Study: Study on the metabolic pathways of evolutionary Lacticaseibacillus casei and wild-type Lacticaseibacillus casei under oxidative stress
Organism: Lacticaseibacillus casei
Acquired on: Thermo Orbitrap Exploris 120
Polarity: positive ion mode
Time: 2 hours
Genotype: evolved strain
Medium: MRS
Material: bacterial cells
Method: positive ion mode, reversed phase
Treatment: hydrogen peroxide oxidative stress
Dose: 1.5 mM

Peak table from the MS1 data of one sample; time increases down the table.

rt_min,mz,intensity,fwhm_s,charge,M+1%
6.31,502.3160,4.3e6,2,1,37
6.31,530.3471,3.4e6,2,1,47
6.31,817.0234,2.8e6,11,-,-
6.31,720.9613,2.0e6,11,2,48
6.31,795.0105,3.2e6,11,2,82
6.31,805.0304,2.5e6,10,-,-
6.31,808.4772,2.2e6,10,1,43
6.32,782.0121,1.0e7,12,-,-
6.32,804.5273,6.2e6,13,-,-
6.32,786.4617,2.2e6,11,-,-
6.32,742.4365,1.8e6,11,-,-
6.32,761.9748,8.8e6,13,-,-
6.32,784.9916,4.4e6,12,1,20
6.33,698.4452,2.0e6,10,-,-
6.33,751.4860,2.3e6,12,-,-
6.33,781.5101,1.3e7,12,1,51
6.33,739.9619,8.6e6,12,2,71
6.33,728.9711,2.9e6,12,2,74
6.33,876.5704,2.6e6,13,-,-
6.33,783.0168,2.6e6,10,-,-
6.33,720.4594,2.5e6,11,-,-
6.33,654.6035,2.1e6,34,-,-
6.34,737.4842,1.0e7,12,2,81
6.34,783.9877,9.5e6,13,-,-
6.34,715.9728,6.1e6,12,-,-
6.34,718.4500,4.5e6,12,-,-
6.34,898.5838,1.9e6,11,2,96
6.34,299.2579,3.9e6,2,1,18
6.34,281.2473,1.8e6,2,-,-
6.35,762.4767,7.3e6,12,2,61
6.35,750.9843,2.8e6,11,-,-
6.35,759.4972,1.2e7,12,2,84
6.35,784.4896,8.0e6,13,1,25
6.35,717.9488,7.0e6,11,1,35
6.35,693.9597,4.9e6,12,-,-
6.35,772.9974,3.0e6,10,-,-
6.35,857.0346,2.7e6,10,-,-
6.35,879.5492,1.9e6,13,2,56
6.36,715.4710,8.5e6,11,-,-
6.36,695.9357,4.5e6,11,1,34
